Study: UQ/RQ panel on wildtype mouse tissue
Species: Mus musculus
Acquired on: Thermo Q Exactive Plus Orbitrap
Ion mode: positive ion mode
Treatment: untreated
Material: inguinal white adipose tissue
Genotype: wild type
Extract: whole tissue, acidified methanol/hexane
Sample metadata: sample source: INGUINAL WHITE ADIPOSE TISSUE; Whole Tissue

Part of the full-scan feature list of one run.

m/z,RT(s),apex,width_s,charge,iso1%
906.8,348,3.1e4,10,-,-
636.7,349,3.8e4,4,1,39
984.7,349,1.7e4,14,-,-
856.8,349,1.6e4,2,-,-
802.8,349,1.3e4,4,1,56
907.2,349,1.1e4,9,-,-
853.7,349,3.3e4,4,-,-
920.2,349,1.6e4,10,-,-
698.8,349,1.1e4,15,-,-
648.6,349,1.0e4,5,-,-
784.7,349,9.0e3,6,-,-
956.7,350,2.1e4,9,-,-
605.5,350,1.6e4,9,-,-
735.5,350,1.6e4,4,-,-
621.6,350,1.3e4,6,-,-
683.4,351,2.1e4,145,-,-
622.6,351,9.0e3,8,-,-
600.5,351,4.6e4,4,-,-
672.5,351,2.3e4,17,-,-
905.8,351,1.6e4,4,-,-
776.7,351,1.3e4,5,-,-
719.5,351,1.2e4,9,-,-
834.7,351,1.0e4,12,-,-
880.8,352,4.4e4,11,-,-
648.4,352,4.0e4,10,-,-
649.4,352,3.5e4,12,-,-
626.4,352,3.4e4,15,1,22
629.5,352,2.5e4,12,-,-
639.4,352,2.3e4,49,-,-
659.5,352,2.3e4,6,-,-
714.4,352,1.7e4,58,-,-
758.6,352,1.4e4,10,1,47
682.8,352,1.3e4,12,-,-
633.6,352,1.2e4,7,-,-
643.4,352,1.2e4,20,-,-
758.5,352,1.0e4,6,1,62
702.4,353,4.4e4,9,-,-
766.5,353,2.8e4,11,-,-
924.2,353,1.8e4,11,-,-
633.6,353,1.5e4,7,-,-
689.5,353,1.5e4,7,-,-
744.6,353,1.3e4,10,-,-
674.4,353,4.4e4,9,1,63
657.5,353,2.6e4,14,-,-
910.2,353,2.3e4,11,-,-
882.2,353,1.8e4,7,1,86
986.7,353,1.6e4,33,-,-
656.5,353,1.5e4,8,-,-
869.2,353,1.4e4,7,-,-
780.6,353,1.0e4,6,1,59
743.5,353,9.0e3,14,-,-
959.7,354,3.8e4,13,1,73
827.7,354,3.0e4,9,1,55
629.5,354,2.0e4,5,-,-
660.7,354,1.3e4,9,-,-
896.2,354,2.1e4,11,1,69
774.6,354,1.9e4,4,-,-
949.2,354,1.8e4,11,-,-
929.2,354,1.4e4,5,-,-
703.5,354,1.2e4,20,-,-
764.6,354,1.0e4,6,-,-
797.7,355,3.1e4,3,1,74
622.4,355,2.4e4,8,-,-
602.5,355,2.1e4,4,-,-
908.2,355,2.0e4,5,-,-
916.2,355,1.6e4,11,-,-
833.6,355,1.2e4,10,-,-
719.5,355,1.1e4,13,-,-
606.4,355,1.0e4,4,-,-
813.6,356,4.8e4,10,1,61
936.2,356,3.0e4,12,1,67
613.6,356,2.8e4,6,-,-
792.7,356,2.7e4,6,1,48
923.2,356,2.5e4,11,-,-
766.7,356,1.7e4,8,-,-
828.7,356,1.5e4,5,-,-
903.2,356,1.1e4,10,-,-
772.6,356,1.5e4,4,-,-
728.5,356,9.8e3,58,-,-
682.8,356,8.8e3,4,-,-
672.5,357,2.2e4,16,-,-
661.5,357,1.5e4,21,-,-
687.5,357,9.3e3,8,-,-
895.2,357,1.8e4,13,-,-
687.4,357,1.6e4,7,-,-
815.6,357,1.5e4,14,-,-
643.5,357,1.0e4,19,-,-
950.2,358,1.3e4,12,-,-
855.8,358,1.0e4,6,-,-
771.6,359,3.1e4,9,-,-
911.2,359,1.6e4,10,-,-
715.5,359,9.6e3,6,-,-
706.5,359,9.5e3,28,-,-
807.6,359,9.3e3,8,-,-
879.7,359,3.7e4,3,-,-
951.8,359,2.8e4,4,-,-
857.7,359,2.8e4,16,-,-
829.6,359,1.4e4,11,-,-
689.5,359,1.2e4,13,-,-
653.5,359,1.2e4,17,-,-
958.7,359,1.1e4,14,-,-
646.8,359,1.1e4,4,-,-
909.2,359,1.0e4,4,-,-
682.8,359,9.2e3,6,-,-
621.5,360,3.3e4,4,-,-
610.6,360,2.4e4,14,1,55
629.5,360,2.1e4,7,-,-
675.5,360,1.6e4,11,-,-
714.6,360,1.5e4,6,1,64
704.5,360,1.2e4,7,-,-
758.6,360,1.2e4,14,-,-
714.7,360,1.1e4,15,-,-
633.6,360,1.1e4,9,1,47
743.4,360,9.4e3,8,-,-
659.5,361,1.8e4,5,-,-
862.7,361,1.3e4,7,-,-
836.7,361,1.3e4,9,-,-
744.6,361,1.1e4,9,-,-
656.5,361,9.5e3,4,-,-
668.6,361,2.6e4,4,-,-
952.8,361,2.1e4,9,-,-
626.6,361,1.6e4,6,-,-
851.7,361,1.5e4,11,-,-
800.6,362,1.0e4,23,-,-
654.6,362,9.2e3,6,-,-
862.8,362,1.4e4,7,-,-
696.6,362,1.0e4,4,1,52
638.6,362,1.0e4,5,-,-
641.6,363,3.8e4,5,-,-
610.6,363,2.9e4,2,-,-
804.6,363,1.1e4,25,-,-
651.6,363,1.1e4,22,-,-
951.8,364,2.9e4,6,-,-
920.8,364,2.8e4,6,-,-
946.9,364,1.4e4,3,-,-
700.4,364,1.4e4,6,-,-
794.6,364,9.3e3,16,-,-
698.8,364,9.1e3,9,-,-
985.7,365,1.7e4,31,-,-
797.6,365,9.2e3,6,-,-
995.7,365,3.1e4,7,1,73
979.8,365,2.1e4,7,1,70
974.8,365,1.9e4,6,1,91
771.6,365,1.5e4,3,-,-
625.5,365,1.4e4,8,-,-
966.8,365,1.1e4,16,-,-
630.6,366,3.5e4,43,1,23
855.6,366,3.0e4,9,-,-
673.5,366,2.1e4,22,-,-
659.5,366,1.9e4,4,-,-
648.5,366,1.7e4,17,-,-
646.8,366,1.5e4,6,-,-
642.6,366,1.5e4,14,1,37
774.6,366,1.5e4,7,-,-
692.6,366,1.4e4,14,-,-
700.6,366,1.3e4,20,-,-
694.6,366,1.2e4,6,-,-
609.6,366,9.3e3,7,-,-
930.2,366,9.1e3,4,-,-
892.8,367,3.0e4,4,-,-
623.5,367,2.3e4,11,-,-
662.4,367,1.5e4,7,-,-
829.6,367,1.4e4,9,-,-
837.7,368,3.9e4,6,1,72
657.5,368,1.9e4,7,-,-
636.4,368,1.3e4,7,-,-
638.6,368,1.2e4,6,-,-
615.6,369,4.1e4,26,-,-
737.5,369,3.0e4,23,-,-
832.7,369,3.0e4,6,1,56
827.6,369,2.6e4,6,-,-
951.8,369,2.2e4,7,-,-
811.7,369,1.8e4,4,-,-
687.4,369,1.3e4,2,1,47
779.6,369,9.3e3,10,-,-
666.6,369,3.0e4,17,1,47
636.6,369,2.3e4,11,1,47
629.5,370,2.0e4,28,-,-
608.6,370,1.2e4,9,-,-
755.6,370,1.0e4,8,-,-
604.5,370,3.4e4,17,1,31
655.6,370,1.6e4,11,-,-
696.6,370,1.5e4,10,1,62
689.5,370,1.3e4,17,-,-
835.6,371,2.1e4,28,-,-
626.6,371,1.7e4,10,-,-
732.6,371,1.4e4,5,-,-
820.6,371,1.3e4,12,-,-
833.6,371,1.2e4,15,-,-
781.6,371,1.1e4,36,1,53
646.8,371,9.8e3,7,-,-
815.6,371,9.8e3,15,-,-
701.5,371,9.8e3,30,-,-
618.6,371,9.7e3,4,-,-
601.5,372,4.2e4,6,-,-
694.6,372,1.9e4,9,-,-
675.5,372,1.9e4,16,-,-
714.7,372,1.2e4,6,-,-
698.4,372,1.1e4,9,-,-
662.7,372,1.1e4,9,-,-
